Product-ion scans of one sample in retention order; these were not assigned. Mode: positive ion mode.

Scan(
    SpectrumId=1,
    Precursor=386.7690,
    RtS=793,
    productMz=[129.095, 226.152, 232.952, 250.941, 268.008, 279.915, 283.257, 295.187, 296.216, 313.203, 329.101, 331.210, 359.283, 373.245, 373.764, 374.765, 376.273, 383.149],
    height=[57, 41, 48, 88, 41, 41, 44, 100, 46, 100, 42, 96, 52, 46, 41, 46, 46, 47]
)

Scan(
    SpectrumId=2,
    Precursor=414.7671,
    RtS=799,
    productMz=[230.188, 244.127, 294.824, 301.140, 301.938, 311.185, 313.200, 316.845, 321.349, 324.802, 331.209, 333.893, 338.149, 359.247, 365.197, 371.755, 372.856, 384.049],
    height=[57, 65, 60, 70, 62, 78, 100, 66, 57, 67, 88, 55, 58, 59, 56, 63, 66, 72]
)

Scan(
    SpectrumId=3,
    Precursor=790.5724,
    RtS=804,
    productMz=[136.072, 184.068, 185.076, 213.100, 265.263, 339.292, 341.307, 368.154, 371.651, 447.285, 560.158, 585.734, 591.478, 605.555, 606.555, 643.611, 779.379, 788.611],
    height=[24, 100, 25, 19, 18, 19, 19, 20, 26, 23, 26, 28, 23, 37, 47, 19, 26, 44]
)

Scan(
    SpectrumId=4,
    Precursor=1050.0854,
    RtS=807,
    productMz=[127.061, 129.046, 158.954, 301.178, 377.233, 393.183, 660.778, 715.797, 791.640, 816.455, 843.127, 893.837, 998.663, 1001.362],
    height=[26, 100, 26, 35, 25, 34, 12, 17, 28, 20, 28, 20, 10, 10]
)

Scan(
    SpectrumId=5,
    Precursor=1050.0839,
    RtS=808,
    productMz=[129.046, 129.124, 226.936, 442.254, 445.810, 503.099, 602.273, 718.403, 763.355, 779.913, 890.677, 908.099, 918.247, 927.597, 947.854, 980.758, 992.625, 1002.484],
    height=[100, 7, 22, 26, 11, 35, 22, 18, 22, 21, 8, 23, 33, 24, 13, 29, 28, 16]
)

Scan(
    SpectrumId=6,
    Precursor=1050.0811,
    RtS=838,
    productMz=[127.061, 129.046, 413.277, 840.010, 883.387, 883.565, 893.796, 896.891, 904.534, 925.688, 995.729, 995.779],
    height=[19, 100, 11, 11, 11, 7, 22, 6, 15, 20, 16, 5]
)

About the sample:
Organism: Homo sapiens
Mass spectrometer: maXis
Material: sputum
Extract: ethyl acetate then methanol
Clinical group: cystic fibrosis
Data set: Old Sputum Longitudinal
